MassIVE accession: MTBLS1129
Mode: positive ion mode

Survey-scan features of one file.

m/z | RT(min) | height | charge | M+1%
671.779 | 2.61 | 2.0e4 | 2 | 64
834.414 | 2.61 | 1.9e4 | - | -
993.898 | 2.61 | 1.7e4 | - | -
834.246 | 2.61 | 1.6e4 | 3 | 113
715.502 | 2.61 | 1.4e4 | - | -
460.839 | 2.61 | 1.4e4 | - | -
679.071 | 2.61 | 1.2e4 | - | -
994.103 | 2.61 | 1.2e4 | - | -
679.211 | 2.61 | 1.2e4 | - | -
792.082 | 2.61 | 1.1e4 | - | -
678.928 | 2.61 | 1.1e4 | - | -
642.622 | 2.61 | 9.0e3 | - | -
642.478 | 2.61 | 8.9e3 | - | -
749.393 | 2.61 | 8.7e3 | - | -
661.210 | 2.61 | 6.8e3 | - | -
642.341 | 2.61 | 6.6e3 | - | -
834.075 | 2.61 | 6.1e3 | 1 | 80
578.433 | 2.61 | 5.2e3 | - | -
749.724 | 2.61 | 5.1e3 | - | -
782.582 | 2.61 | 4.9e3 | - | -
840.741 | 2.61 | 4.9e3 | - | -
621.572 | 2.61 | 2.4e4 | - | -
516.289 | 2.61 | 2.2e4 | 2 | 55
663.792 | 2.61 | 9.6e3 | 2 | 63
442.862 | 2.61 | 9.4e3 | 3 | 97
653.066 | 2.61 | 8.9e3 | 2 | 44
357.180 | 2.61 | 6.4e3 | - | -
749.221 | 2.61 | 6.3e3 | 3 | 109
435.540 | 2.61 | 6.1e3 | 3 | 79
771.065 | 2.61 | 5.9e3 | - | -
690.748 | 2.61 | 5.8e3 | 2 | 66
443.752 | 2.61 | 5.6e3 | - | -
573.751 | 2.61 | 5.5e3 | - | -
336.393 | 2.61 | 5.4e3 | - | -
682.767 | 2.61 | 4.6e3 | 2 | 61
694.935 | 2.61 | 4.5e3 | - | -
403.890 | 2.62 | 3.1e4 | 3 | 58
605.833 | 2.62 | 2.4e4 | - | -
416.540 | 2.62 | 1.4e4 | 3 | 59
399.526 | 2.62 | 1.4e4 | - | -
745.417 | 2.62 | 1.2e4 | - | -
763.352 | 2.62 | 1.1e4 | - | -
774.396 | 2.62 | 6.8e3 | - | -
538.288 | 2.62 | 5.8e3 | - | -
406.676 | 2.62 | 5.4e3 | - | -
312.659 | 2.62 | 5.3e3 | - | -
749.231 | 2.62 | 4.8e3 | 3 | 142
764.346 | 2.62 | 4.6e3 | - | -
608.312 | 2.62 | 1.4e4 | 2 | 55
397.890 | 2.62 | 1.0e4 | - | -
609.282 | 2.62 | 8.8e3 | 2 | 61
574.699 | 2.62 | 7.6e3 | - | -
677.801 | 2.62 | 6.7e3 | 2 | 73
392.191 | 2.62 | 6.6e3 | - | -
373.217 | 2.62 | 5.9e3 | - | -
624.306 | 2.62 | 5.3e3 | - | -
597.322 | 2.62 | 5.2e3 | - | -
383.897 | 2.63 | 3.7e4 | 3 | 59
575.340 | 2.63 | 2.4e4 | 1 | 19
586.328 | 2.63 | 1.0e4 | 2 | 60
574.495 | 2.63 | 8.7e3 | - | -
618.795 | 2.63 | 7.7e3 | 2 | 69
481.592 | 2.63 | 7.4e3 | 3 | 80
442.587 | 2.63 | 7.1e3 | - | -
500.599 | 2.63 | 2.4e4 | 3 | 70
351.702 | 2.63 | 7.6e3 | 2 | 62
343.233 | 2.63 | 5.2e3 | - | -
552.947 | 2.63 | 5.2e3 | - | -
750.897 | 2.63 | 4.6e3 | - | -
477.252 | 2.64 | 7.2e3 | - | -
351.697 | 2.64 | 7.0e3 | 2 | 68
218.151 | 2.64 | 6.0e3 | - | -
513.245 | 2.64 | 5.8e3 | - | -
733.840 | 2.64 | 5.5e3 | 2 | 75
747.377 | 2.64 | 5.1e3 | 2 | 83
744.376 | 2.64 | 4.7e3 | - | -
725.400 | 2.64 | 2.7e4 | 2 | 74
483.937 | 2.64 | 2.5e4 | 3 | 75
363.203 | 2.64 | 2.1e4 | 2 | 41
661.267 | 2.64 | 7.8e3 | - | -
736.391 | 2.64 | 7.5e3 | 2 | 83
683.248 | 2.64 | 5.8e3 | - | -
758.372 | 2.64 | 5.3e3 | - | -
350.112 | 2.65 | 3.1e4 | 2 | 30
369.085 | 2.65 | 8.4e3 | 2 | 31
699.209 | 2.65 | 6.9e3 | - | -
366.900 | 2.65 | 5.9e3 | - | -
342.121 | 2.65 | 4.8e3 | - | -
458.256 | 2.65 | 1.1e4 | 2 | 45
232.927 | 2.65 | 6.6e3 | - | -
325.206 | 2.65 | 6.3e3 | - | -
538.945 | 2.65 | 6.0e3 | 3 | 97
495.267 | 2.65 | 5.7e3 | - | -
520.262 | 2.66 | 1.7e4 | - | -
593.908 | 2.66 | 1.6e4 | - | -
594.106 | 2.66 | 1.3e4 | - | -
593.712 | 2.66 | 1.1e4 | 1 | 20
594.307 | 2.66 | 1.0e4 | - | -
359.491 | 2.66 | 9.2e3 | - | -
386.874 | 2.66 | 6.5e3 | 3 | 51
362.237 | 2.66 | 5.4e3 | - | -
519.763 | 2.67 | 3.5e4 | 2 | 59
398.733 | 2.67 | 1.4e4 | 2 | 38
538.740 | 2.67 | 6.5e3 | - | -
493.791 | 2.67 | 6.4e3 | 2 | 36
742.131 | 2.67 | 6.1e3 | - | -
359.831 | 2.67 | 5.9e3 | - | -
218.148 | 2.67 | 5.7e3 | - | -
742.397 | 2.67 | 4.7e3 | - | -
667.096 | 2.67 | 3.6e4 | - | -
666.842 | 2.67 | 2.3e4 | 2 | 121
667.595 | 2.67 | 1.3e4 | - | -
255.942 | 2.67 | 1.2e4 | - | -
888.785 | 2.67 | 8.0e3 | 3 | 95
496.781 | 2.67 | 7.1e3 | - | -
676.582 | 2.67 | 6.5e3 | - | -
465.234 | 2.67 | 6.2e3 | - | -
237.002 | 2.67 | 5.4e3 | - | -
471.201 | 2.68 | 1.4e4 | 3 | 59
699.349 | 2.68 | 1.3e4 | - | -
699.101 | 2.68 | 1.2e4 | - | -
272.933 | 2.68 | 7.7e3 | - | -
232.930 | 2.68 | 6.4e3 | - | -
353.650 | 2.68 | 6.4e3 | - | -
706.293 | 2.68 | 5.3e3 | 2 | 67
167.549 | 2.68 | 5.1e3 | - | -
469.009 | 2.68 | 1.2e4 | - | -
325.147 | 2.68 | 7.2e3 | - | -
649.283 | 2.68 | 5.2e3 | - | -
624.674 | 2.68 | 4.6e3 | 3 | 90
537.613 | 2.69 | 2.5e4 | 3 | 86
672.351 | 2.69 | 2.0e4 | 2 | 69
433.193 | 2.69 | 2.0e4 | 3 | 62
409.723 | 2.69 | 1.6e4 | 2 | 38
418.203 | 2.69 | 1.3e4 | - | -
833.889 | 2.69 | 1.2e4 | 2 | 83
468.762 | 2.69 | 1.2e4 | - | -
628.838 | 2.69 | 9.7e3 | 2 | 54
413.460 | 2.69 | 9.6e3 | - | -
568.906 | 2.69 | 9.5e3 | - | -
413.709 | 2.69 | 9.3e3 | - | -
550.943 | 2.69 | 9.3e3 | 3 | 96
427.187 | 2.69 | 9.1e3 | - | -
578.315 | 2.69 | 8.5e3 | 2 | 65
409.221 | 2.69 | 8.0e3 | - | -
377.144 | 2.69 | 7.7e3 | - | -
474.252 | 2.69 | 7.4e3 | 2 | 38
469.257 | 2.69 | 7.3e3 | - | -
825.911 | 2.69 | 6.3e3 | 2 | 82
728.890 | 2.69 | 5.6e3 | 2 | 70
531.610 | 2.69 | 5.6e3 | 3 | 86
852.864 | 2.69 | 5.4e3 | 2 | 75
605.311 | 2.69 | 4.8e3 | - | -
563.592 | 2.69 | 4.6e3 | 3 | 98
421.444 | 2.69 | 4.5e3 | - | -
426.938 | 2.69 | 8.7e3 | 2 | 54
569.250 | 2.69 | 8.5e3 | 3 | 56
328.158 | 2.69 | 8.4e3 | - | -
418.451 | 2.69 | 6.1e3 | - | -
446.237 | 2.69 | 5.6e3 | - | -
673.360 | 2.69 | 5.1e3 | 2 | 55
462.572 | 2.70 | 9.9e3 | 3 | 70
575.301 | 2.70 | 8.9e3 | - | -
330.205 | 2.70 | 4.9e3 | - | -
777.886 | 2.70 | 3.4e4 | 2 | 48
758.973 | 2.70 | 3.3e4 | - | -
758.771 | 2.70 | 3.0e4 | - | -
759.176 | 2.70 | 2.6e4 | - | -
777.636 | 2.70 | 2.1e4 | 2 | 135
759.379 | 2.70 | 1.8e4 | - | -
373.842 | 2.70 | 1.7e4 | 3 | 52
948.460 | 2.70 | 1.6e4 | - | -
147.091 | 2.70 | 1.4e4 | - | -
393.757 | 2.70 | 1.3e4 | 2 | 42
653.302 | 2.70 | 1.2e4 | 2 | 67
948.964 | 2.70 | 9.1e3 | - | -
560.262 | 2.70 | 8.8e3 | 2 | 61
787.370 | 2.70 | 8.1e3 | - | -
766.559 | 2.70 | 7.7e3 | - | -
766.760 | 2.70 | 6.4e3 | - | -
174.058 | 2.70 | 5.7e3 | - | -
407.185 | 2.70 | 5.0e3 | - | -
346.195 | 2.70 | 5.0e3 | - | -
437.864 | 2.71 | 1.9e4 | 1 | 11
948.213 | 2.71 | 1.4e4 | 2 | 99
220.063 | 2.71 | 1.2e4 | - | -
328.654 | 2.71 | 8.8e3 | 2 | 45
526.540 | 2.71 | 8.4e3 | - | -
759.572 | 2.71 | 7.6e3 | - | -
392.678 | 2.71 | 7.3e3 | - | -
701.378 | 2.71 | 6.5e3 | 3 | 111
526.288 | 2.71 | 8.2e3 | - | -
573.309 | 2.72 | 2.4e4 | 2 | 60
749.375 | 2.72 | 8.8e3 | - | -
290.945 | 2.72 | 5.9e3 | - | -
749.621 | 2.72 | 5.6e3 | - | -
749.128 | 2.72 | 4.8e3 | - | -
516.307 | 2.72 | 1.4e4 | 2 | 51
465.923 | 2.72 | 9.6e3 | 3 | 81
698.377 | 2.72 | 9.1e3 | 2 | 74
